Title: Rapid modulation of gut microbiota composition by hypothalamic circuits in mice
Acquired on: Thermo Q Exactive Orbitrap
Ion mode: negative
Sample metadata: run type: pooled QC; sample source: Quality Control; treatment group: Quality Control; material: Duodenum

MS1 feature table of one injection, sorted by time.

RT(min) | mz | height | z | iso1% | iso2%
12.21 | 112.0247 | 4.8e4 | - | - | -
12.21 | 168.9822 | 3.4e4 | - | - | -
12.21 | 136.0527 | 3.2e4 | - | - | -
12.26 | 290.1357 | 2.4e5 | - | - | -
12.26 | 214.0491 | 2.0e5 | - | - | -
12.26 | 83.0256 | 1.3e5 | - | - | -
12.26 | 172.9588 | 1.2e5 | - | - | -
12.26 | 142.9829 | 8.8e4 | - | - | -
12.26 | 539.1371 | 8.1e4 | - | - | -
12.26 | 229.0125 | 8.1e4 | - | - | -
12.26 | 345.1422 | 6.4e4 | - | - | -
12.26 | 174.0029 | 5.1e4 | - | - | -
12.26 | 139.0049 | 4.7e4 | - | - | -
12.31 | 216.0994 | 5.1e5 | - | - | -
12.31 | 248.9605 | 1.6e5 | - | - | -
12.31 | 182.9979 | 1.3e5 | - | - | -
12.31 | 82.9546 | 1.0e5 | - | - | -
12.31 | 418.1947 | 1.0e5 | - | - | -
12.31 | 388.1842 | 7.3e4 | - | - | -
12.31 | 96.0099 | 6.8e4 | - | - | -
12.31 | 318.1308 | 6.2e4 | - | - | -
12.31 | 379.1296 | 6.1e4 | - | - | -
12.31 | 273.1203 | 5.9e4 | - | - | -
12.31 | 280.2364 | 5.0e4 | - | - | -
12.31 | 112.0417 | 4.6e4 | - | - | -
12.31 | 450.2859 | 4.5e4 | - | - | -
12.31 | 162.0783 | 4.1e4 | - | - | -
12.31 | 447.2750 | 3.8e4 | - | - | -
12.31 | 124.9563 | 3.6e4 | - | - | -
12.31 | 327.2542 | 3.4e4 | - | - | -
12.31 | 160.0415 | 3.4e4 | - | - | -
12.31 | 376.2785 | 3.4e4 | - | - | -
12.31 | 170.0469 | 2.6e4 | - | - | -
12.37 | 202.0841 | 7.8e5 | - | - | -
12.37 | 317.1469 | 7.6e5 | - | - | -
12.37 | 247.0936 | 5.5e5 | - | - | -
12.37 | 128.9609 | 3.9e5 | - | - | -
12.37 | 435.1194 | 3.9e5 | - | - | -
12.37 | 91.0276 | 3.9e5 | - | - | -
12.37 | 75.0090 | 3.7e5 | - | - | -
12.37 | 452.3018 | 2.2e5 | - | - | -
12.37 | 347.0402 | 1.7e5 | - | - | -
12.37 | 380.1429 | 1.5e5 | - | - | -
12.37 | 117.0571 | 5.8e4 | - | - | -
12.37 | 160.0449 | 5.1e4 | - | - | -
12.37 | 158.0470 | 5.1e4 | - | - | -
12.37 | 208.9352 | 5.1e4 | - | - | -
12.37 | 92.0351 | 4.9e4 | - | - | -
12.37 | 146.9245 | 4.5e4 | - | - | -
12.37 | 144.9929 | 4.4e4 | - | - | -
12.37 | 171.0672 | 4.1e4 | - | - | -
12.37 | 199.1096 | 3.9e4 | - | - | -
12.37 | 162.9834 | 3.2e4 | - | - | -
12.42 | 126.9372 | 6.4e5 | - | - | -
12.42 | 68.9957 | 3.6e5 | - | - | -
12.42 | 86.0001 | 3.4e5 | - | - | -
12.42 | 203.0681 | 2.8e5 | - | - | -
12.42 | 235.9540 | 1.4e5 | - | - | -
12.42 | 226.9969 | 1.1e5 | - | - | -
12.42 | 182.9809 | 1.1e5 | - | - | -
12.42 | 185.0575 | 7.1e4 | - | - | -
12.42 | 271.2278 | 5.9e4 | - | - | -
12.42 | 119.9483 | 5.2e4 | - | - | -
12.42 | 197.9638 | 5.0e4 | - | - | -
12.42 | 423.2366 | 4.8e4 | - | - | -
12.42 | 445.2049 | 4.6e4 | - | - | -
12.42 | 215.0334 | 4.5e4 | - | - | -
12.42 | 217.9923 | 4.5e4 | - | - | -
12.42 | 73.9708 | 4.5e4 | - | - | -
12.42 | 115.0161 | 4.1e4 | - | - | -
12.42 | 118.0061 | 4.0e4 | - | - | -
12.42 | 84.9437 | 3.8e4 | - | - | -
12.42 | 220.9626 | 3.3e4 | - | - | -
12.47 | 238.0685 | 3.5e5 | - | - | -
12.47 | 526.2149 | 2.5e5 | - | - | -
12.47 | 146.0293 | 2.3e5 | - | - | -
12.47 | 230.0342 | 1.6e5 | - | - | -
12.47 | 254.0154 | 1.6e5 | - | - | -
12.47 | 243.0603 | 1.2e5 | - | - | -
12.47 | 66.0097 | 1.1e5 | - | - | -
12.47 | 260.0497 | 9.5e4 | - | - | -
12.47 | 391.1839 | 8.7e4 | - | - | -
12.47 | 228.0994 | 6.5e4 | - | - | -
12.47 | 235.9264 | 5.6e4 | - | - | -
12.47 | 130.9588 | 5.0e4 | - | - | -
12.47 | 258.9156 | 3.6e4 | - | - | -
12.47 | 213.0887 | 2.8e4 | - | - | -
12.53 | 300.0490 | 4.8e5 | - | - | -
12.53 | 90.9809 | 3.7e5 | - | - | -
12.53 | 404.1788 | 2.3e5 | - | - | -
12.53 | 331.1262 | 2.3e5 | - | - | -
12.53 | 514.2840 | 2.0e5 | - | - | -
12.53 | 130.0634 | 1.3e5 | - | - | -
12.53 | 99.0095 | 7.0e4 | - | - | -
12.53 | 140.0366 | 6.0e4 | - | - | -
12.53 | 183.0052 | 5.3e4 | - | - | -
12.53 | 386.1683 | 4.7e4 | - | - | -
12.53 | 210.0706 | 4.0e4 | - | - | -
12.53 | 217.1199 | 3.7e4 | - | - | -
12.53 | 169.0630 | 3.5e4 | - | - | -
12.53 | 297.2436 | 3.3e4 | - | - | -
12.53 | 233.9361 | 3.2e4 | - | - | -
12.58 | 242.0762 | 5.8e5 | - | - | -
12.58 | 549.1660 | 5.1e5 | - | - | -
12.58 | 233.0783 | 2.3e5 | - | - | -
12.58 | 304.1152 | 1.4e5 | - | - | -
12.58 | 171.0422 | 3.5e4 | - | - | -
12.58 | 184.0738 | 2.7e4 | - | - | -
12.63 | 496.3248 | 5.9e4 | - | - | -
12.63 | 236.0053 | 4.0e4 | - | - | -
12.63 | 153.0317 | 3.5e4 | - | - | -
12.63 | 170.0583 | 2.7e4 | - | - | -
12.69 | 303.1309 | 1.4e5 | - | - | -
12.69 | 299.0262 | 6.8e4 | - | - | -
12.69 | 296.9818 | 4.5e4 | - | - | -
12.69 | 125.0006 | 3.8e4 | - | - | -
12.74 | 282.0359 | 7.7e5 | - | - | -
12.74 | 246.1096 | 5.2e5 | - | - | -
12.74 | 451.2676 | 3.8e5 | 1 | 19 | -
12.74 | 301.0169 | 2.6e5 | - | - | -
12.74 | 255.0098 | 1.1e5 | - | - | -
12.74 | 229.1560 | 7.7e4 | - | - | -
12.74 | 325.2386 | 6.1e4 | - | - | -
12.74 | 152.9970 | 5.9e4 | - | - | -
12.74 | 163.0412 | 5.0e4 | - | - | -
12.74 | 145.0154 | 4.2e4 | - | - | -
12.74 | 159.0616 | 3.8e4 | - | - | -
12.74 | 173.0829 | 3.8e4 | - | - | -
12.74 | 116.0084 | 2.7e4 | - | - | -
12.79 | 232.0942 | 9.0e5 | - | - | -
12.79 | 487.2155 | 3.1e5 | - | - | -
12.79 | 78.9577 | 1.2e5 | - | - | -
12.79 | 113.0500 | 7.0e4 | - | - | -
12.79 | 154.0158 | 3.7e4 | - | - | -
12.85 | 274.1042 | 4.6e5 | - | - | -
12.85 | 191.0205 | 5.2e4 | - | - | -
12.85 | 297.1135 | 2.9e4 | - | - | -
12.90 | 273.0377 | 9.8e5 | - | - | -
12.90 | 142.9762 | 9.0e5 | - | - | -
12.90 | 549.1658 | 8.1e5 | 1 | 28 | -
12.90 | 115.0050 | 4.5e5 | - | - | -
12.90 | 71.0139 | 2.3e5 | - | - | -
12.90 | 134.8663 | 1.9e5 | - | - | -
12.90 | 232.9316 | 1.6e5 | 1 | 25 | -
12.90 | 566.1576 | 1.4e5 | - | - | -
12.90 | 78.9593 | 1.3e5 | - | - | -
12.90 | 176.9369 | 1.1e5 | - | - | -
12.90 | 136.8643 | 9.1e4 | - | - | -
12.90 | 260.0885 | 7.2e4 | - | - | -
12.90 | 233.9305 | 5.6e4 | - | - | -
12.90 | 215.1404 | 4.7e4 | - | - | -
12.90 | 180.9319 | 4.0e4 | - | - | -
12.90 | 424.2784 | 3.4e4 | - | - | -
12.90 | 110.0261 | 3.0e4 | - | - | -
12.95 | 245.9843 | 8.6e5 | - | - | -
12.95 | 175.0733 | 8.3e5 | - | - | -
12.95 | 194.9471 | 5.5e5 | - | - | -
12.95 | 301.1305 | 3.1e5 | - | - | -
12.95 | 159.9663 | 2.9e5 | - | - | -
12.95 | 216.9290 | 2.2e5 | - | - | -
12.95 | 174.9478 | 1.5e5 | - | - | -
12.95 | 255.0293 | 1.3e5 | - | - | -
12.95 | 133.0208 | 1.1e5 | - | - | -
12.95 | 303.0599 | 1.0e5 | - | - | -
12.95 | 229.9376 | 9.9e4 | - | - | -
12.95 | 73.0296 | 7.0e4 | - | - | -
12.95 | 109.0420 | 5.6e4 | - | - | -
12.95 | 121.0056 | 5.3e4 | - | - | -
12.95 | 292.9232 | 5.1e4 | - | - | -
12.95 | 247.0395 | 4.0e4 | - | - | -
13.01 | 216.0994 | 1.0e6 | - | - | -
13.01 | 164.9580 | 5.3e5 | - | - | -
13.01 | 132.8691 | 3.5e5 | - | - | -
13.01 | 175.0257 | 2.9e5 | - | - | -
13.01 | 187.9425 | 1.9e5 | - | - | -
13.01 | 232.9446 | 9.7e4 | - | - | -
13.01 | 229.0040 | 9.1e4 | - | - | -
13.01 | 133.0102 | 8.3e4 | - | - | -
13.01 | 190.0189 | 5.6e4 | - | - | -
13.01 | 178.9781 | 4.6e4 | - | - | -
13.01 | 221.9032 | 4.4e4 | - | - | -
13.01 | 141.0319 | 4.4e4 | - | - | -
13.01 | 222.0270 | 4.3e4 | - | - | -
13.01 | 186.9346 | 3.8e4 | - | - | -
13.01 | 218.1038 | 3.7e4 | - | - | -
13.01 | 154.0521 | 3.5e4 | - | - | -
13.01 | 196.8951 | 3.2e4 | - | - | -
13.01 | 224.0416 | 2.9e4 | - | - | -
13.06 | 131.0474 | 9.9e5 | - | - | -
13.06 | 276.1200 | 4.4e5 | 1 | 18 | -
13.06 | 248.9220 | 2.0e5 | - | - | -
13.06 | 253.0500 | 2.0e5 | - | - | -
13.06 | 192.0345 | 1.9e5 | - | - | -
13.06 | 339.1162 | 1.8e5 | - | - | -
13.06 | 169.0516 | 1.4e5 | - | - | -
13.06 | 181.9481 | 1.2e5 | - | - | -
13.06 | 371.2668 | 1.2e5 | - | - | -
13.06 | 437.2517 | 1.1e5 | - | - | -
13.06 | 333.1417 | 9.8e4 | - | - | -
13.06 | 413.1793 | 9.6e4 | - | - | -
13.06 | 235.9539 | 8.1e4 | - | - | -
13.06 | 135.9722 | 7.5e4 | - | - | -
13.06 | 154.9294 | 7.0e4 | - | - | -
13.06 | 259.0222 | 6.7e4 | - | - | -
13.06 | 284.9159 | 6.0e4 | - | - | -
13.06 | 208.9351 | 4.7e4 | - | - | -
13.06 | 112.0248 | 4.1e4 | - | - | -
13.11 | 129.0400 | 4.9e5 | - | - | -
13.11 | 233.0783 | 3.3e5 | - | - | -
13.11 | 363.1524 | 1.4e5 | - | - | -
13.11 | 313.2385 | 1.3e5 | - | - | -
13.11 | 321.0876 | 8.0e4 | - | - | -
13.11 | 174.0417 | 6.8e4 | - | - | -
13.11 | 173.0829 | 6.6e4 | - | - | -
13.11 | 213.1250 | 6.5e4 | - | - | -
13.11 | 220.9630 | 5.6e4 | - | - | -
13.11 | 114.0208 | 5.2e4 | - | - | -
13.11 | 267.9525 | 4.6e4 | - | - | -
13.11 | 61.9865 | 4.0e4 | - | - | -
13.17 | 268.0784 | 2.0e5 | - | - | -
13.17 | 182.9809 | 1.1e5 | - | - | -
13.17 | 295.0896 | 5.5e4 | - | - | -
13.17 | 91.0195 | 5.2e4 | - | - | -
13.17 | 134.0009 | 4.4e4 | - | - | -
13.17 | 283.2642 | 4.0e4 | - | - | -
13.17 | 118.9053 | 3.0e4 | - | - | -
13.22 | 246.1096 | 7.7e5 | - | - | -
13.22 | 309.1052 | 2.4e5 | - | - | -
13.22 | 434.1892 | 6.3e4 | - | - | -
13.22 | 189.9325 | 6.1e4 | - | - | -
13.22 | 116.9300 | 4.4e4 | - | - | -
13.22 | 280.2362 | 3.2e4 | - | - | -
13.22 | 180.0166 | 2.9e4 | - | - | -
13.22 | 159.9731 | 2.7e4 | - | - | -
13.27 | 146.9671 | 8.3e5 | - | - | -
13.27 | 68.9958 | 3.9e5 | - | - | -
13.27 | 330.1419 | 3.8e5 | - | - | -
13.27 | 188.0685 | 3.6e5 | - | - | -
13.27 | 202.0841 | 3.0e5 | - | - | -
13.27 | 129.9770 | 1.6e5 | - | - | -
13.27 | 281.2486 | 5.5e4 | - | - | -
13.27 | 217.9923 | 5.2e4 | - | - | -
13.27 | 162.8402 | 4.8e4 | - | - | -
13.27 | 138.0321 | 3.4e4 | - | - | -
13.33 | 399.2753 | 4.0e5 | - | - | -
13.33 | 317.1103 | 1.7e5 | - | - | -
13.33 | 306.1307 | 1.3e5 | - | - | -
13.33 | 249.9423 | 6.6e4 | - | - | -
13.33 | 291.9433 | 4.6e4 | - | - | -
13.33 | 227.0777 | 3.2e4 | - | - | -
13.33 | 188.0571 | 3.2e4 | - | - | -
13.33 | 223.0465 | 2.8e4 | - | - | -
13.38 | 274.0231 | 4.7e4 | - | - | -
13.38 | 137.1057 | 3.7e4 | - | - | -
13.38 | 299.2589 | 3.6e4 | - | - | -
13.44 | 370.0886 | 4.3e5 | - | - | -
13.44 | 91.0278 | 4.2e5 | - | - | -
13.44 | 354.0728 | 2.2e5 | - | - | -
13.44 | 242.0728 | 1.7e5 | - | - | -
13.44 | 168.0441 | 4.6e4 | - | - | -
13.49 | 292.0721 | 6.4e5 | - | - | -
13.49 | 816.3081 | 3.3e5 | - | - | -
13.49 | 319.0910 | 2.7e5 | - | - | -
13.49 | 75.5269 | 2.4e5 | - | - | -
13.49 | 294.0694 | 2.1e5 | - | - | -
13.49 | 333.0594 | 2.1e5 | - | - | -
13.49 | 78.9583 | 1.1e5 | - | - | -
13.49 | 447.0938 | 9.9e4 | - | - | -
13.49 | 192.0675 | 8.2e4 | - | - | -
13.49 | 190.0552 | 7.6e4 | - | - | -
13.49 | 549.1748 | 5.2e4 | - | - | -
13.49 | 217.1199 | 5.1e4 | - | - | -
13.49 | 181.0727 | 5.1e4 | - | - | -
13.49 | 78.9570 | 4.4e4 | - | - | -
13.49 | 386.0623 | 4.2e4 | - | - | -
13.49 | 186.0781 | 3.2e4 | - | - | -
13.54 | 386.0335 | 9.3e5 | 1 | 9 | -
13.59 | 91.0274 | 4.3e5 | - | - | -
13.59 | 241.0122 | 3.4e5 | - | - | -
13.59 | 288.0837 | 9.5e4 | - | - | -
13.59 | 169.0630 | 3.3e4 | - | - | -
13.65 | 161.0579 | 7.9e5 | - | - | -
13.65 | 262.1043 | 3.4e5 | - | - | -
13.65 | 144.0314 | 2.6e5 | - | - | -
13.65 | 173.0100 | 1.6e5 | - | - | -
13.65 | 366.2151 | 1.3e5 | - | - | -
13.65 | 303.1308 | 1.2e5 | - | - | -
13.65 | 172.0989 | 8.1e4 | - | - | -
13.65 | 227.1407 | 5.5e4 | - | - | -
13.65 | 454.3038 | 5.3e4 | - | - | -
13.65 | 146.0834 | 4.7e4 | - | - | -
13.65 | 191.0205 | 4.2e4 | - | - | -
13.70 | 606.0742 | 7.6e5 | 1 | 19 | -
13.70 | 273.1203 | 6.7e5 | - | - | -
13.70 | 540.0527 | 1.8e5 | 1 | 19 | -
13.70 | 182.9829 | 1.4e5 | - | - | -
13.70 | 319.1260 | 9.9e4 | - | - | -
13.70 | 255.0294 | 9.9e4 | - | - | -
13.70 | 418.1582 | 9.2e4 | - | - | -
13.70 | 382.1217 | 6.9e4 | - | - | -
13.70 | 514.2833 | 5.9e4 | - | - | -
13.70 | 199.1097 | 5.1e4 | - | - | -
13.70 | 82.9546 | 4.7e4 | - | - | -
13.70 | 267.9526 | 4.0e4 | - | - | -
13.70 | 255.2328 | 3.7e4 | - | - | -
13.70 | 330.1418 | 3.5e4 | - | - | -
13.70 | 172.0626 | 3.4e4 | - | - | -
13.76 | 218.0787 | 5.2e5 | - | - | -
13.76 | 68.9958 | 3.8e5 | - | - | -
13.76 | 175.0258 | 2.0e5 | - | - | -
13.76 | 322.0448 | 2.0e5 | - | - | -
13.76 | 162.9835 | 3.7e4 | - | - | -
13.76 | 154.0157 | 3.4e4 | - | - | -
13.76 | 207.9193 | 3.1e4 | - | - | -
13.81 | 82.9724 | 8.1e5 | - | - | -
13.81 | 259.1046 | 6.0e5 | - | - | -
13.81 | 164.9581 | 1.7e5 | - | - | -
13.81 | 187.9426 | 1.5e5 | - | - | -
13.81 | 435.2363 | 9.2e4 | - | - | -
13.81 | 229.9375 | 6.7e4 | - | - | -
13.81 | 159.0674 | 6.0e4 | - | - | -
13.81 | 153.0317 | 4.6e4 | - | - | -
13.81 | 107.9951 | 4.5e4 | - | - | -
13.81 | 183.0052 | 3.7e4 | - | - | -
13.81 | 297.1133 | 3.6e4 | - | - | -
13.81 | 170.0470 | 3.3e4 | - | - | -
13.81 | 121.0056 | 3.3e4 | - | - | -
13.81 | 297.2431 | 3.3e4 | - | - | -
13.86 | 289.1153 | 1.1e5 | - | - | -
13.86 | 248.0777 | 1.1e5 | - | - | -
13.92 | 86.0001 | 2.8e5 | - | - | -
13.92 | 188.0685 | 2.2e5 | - | - | -
13.92 | 140.0131 | 2.0e5 | - | - | -
13.92 | 91.0138 | 1.1e5 | - | - | -
13.92 | 66.0097 | 1.1e5 | - | - | -
13.92 | 182.9811 | 8.8e4 | - | - | -
13.92 | 229.0055 | 8.4e4 | - | - | -
13.92 | 96.0100 | 7.1e4 | - | - | -
13.92 | 420.1736 | 5.8e4 | - | - | -
13.92 | 112.0417 | 5.3e4 | - | - | -
13.92 | 329.0120 | 4.0e4 | - | - | -
13.92 | 124.0085 | 2.7e4 | - | - | -
13.97 | 376.1474 | 2.9e5 | - | - | -
13.97 | 292.1148 | 2.8e5 | - | - | -
13.97 | 295.0894 | 2.5e5 | - | - | -
13.97 | 155.0474 | 2.1e5 | - | - | -
13.97 | 232.9316 | 1.2e5 | - | - | -
13.97 | 417.1740 | 8.8e4 | - | - | -
13.97 | 534.2155 | 6.4e4 | - | - | -
13.97 | 91.0217 | 6.3e4 | - | - | -
13.97 | 467.3014 | 5.8e4 | - | - | -
13.97 | 114.9911 | 4.9e4 | - | - | -
13.97 | 439.1431 | 4.4e4 | - | - | -
13.97 | 235.9263 | 3.9e4 | - | - | -
13.97 | 178.0520 | 3.7e4 | - | - | -
14.02 | 248.9219 | 2.4e5 | - | - | -
14.02 | 433.1689 | 1.5e5 | - | - | -
14.02 | 400.2789 | 1.0e5 | - | - | -
14.02 | 159.9664 | 6.2e4 | - | - | -
14.02 | 142.9829 | 5.4e4 | - | - | -
14.02 | 258.9154 | 4.7e4 | - | - | -
14.02 | 233.9305 | 4.0e4 | - | - | -
14.02 | 137.0467 | 3.9e4 | - | - | -
14.02 | 202.0728 | 2.9e4 | - | - | -
14.02 | 215.0334 | 2.8e4 | - | - | -
14.08 | 245.0891 | 2.1e5 | - | - | -
14.08 | 357.2509 | 1.5e5 | - | - | -
14.08 | 349.1369 | 1.2e5 | - | - | -
14.08 | 189.8588 | 1.1e5 | - | - | -
14.08 | 254.0154 | 9.4e4 | - | - | -
14.08 | 130.9586 | 8.5e4 | - | - | -
14.08 | 208.9352 | 7.6e4 | - | - | -
14.08 | 172.9587 | 6.4e4 | - | - | -
14.08 | 183.0003 | 5.8e4 | - | - | -
14.08 | 226.9967 | 5.7e4 | - | - | -
14.08 | 118.9053 | 5.0e4 | - | - | -
14.08 | 88.0046 | 4.9e4 | - | - | -
14.08 | 121.9453 | 4.8e4 | - | - | -
14.08 | 240.9109 | 4.6e4 | - | - | -
14.08 | 232.9444 | 3.9e4 | - | - | -
14.08 | 84.0097 | 3.9e4 | - | - | -
14.08 | 90.9753 | 3.6e4 | - | - | -
14.08 | 183.0558 | 2.9e4 | - | - | -
14.13 | 102.0205 | 3.6e5 | - | - | -
14.13 | 169.0516 | 1.3e5 | - | - | -
14.13 | 458.2983 | 8.2e4 | - | - | -
14.13 | 199.0730 | 3.7e4 | - | - | -
14.13 | 224.0416 | 3.6e4 | - | - | -
14.18 | 218.0787 | 4.5e5 | - | - | -
14.18 | 235.9538 | 1.6e5 | - | - | -
14.18 | 116.9299 | 6.3e4 | - | - | -
14.24 | 129.9770 | 2.9e5 | - | - | -
14.24 | 113.0564 | 2.2e5 | - | - | -
14.24 | 203.9373 | 8.2e4 | - | - | -
14.24 | 439.2309 | 7.7e4 | - | - | -
14.24 | 180.9006 | 4.3e4 | - | - | -
14.24 | 181.9387 | 4.0e4 | - | - | -
14.24 | 127.0526 | 3.4e4 | - | - | -
14.29 | 112.9386 | 3.6e5 | - | - | -
14.29 | 140.9873 | 3.4e5 | - | - | -
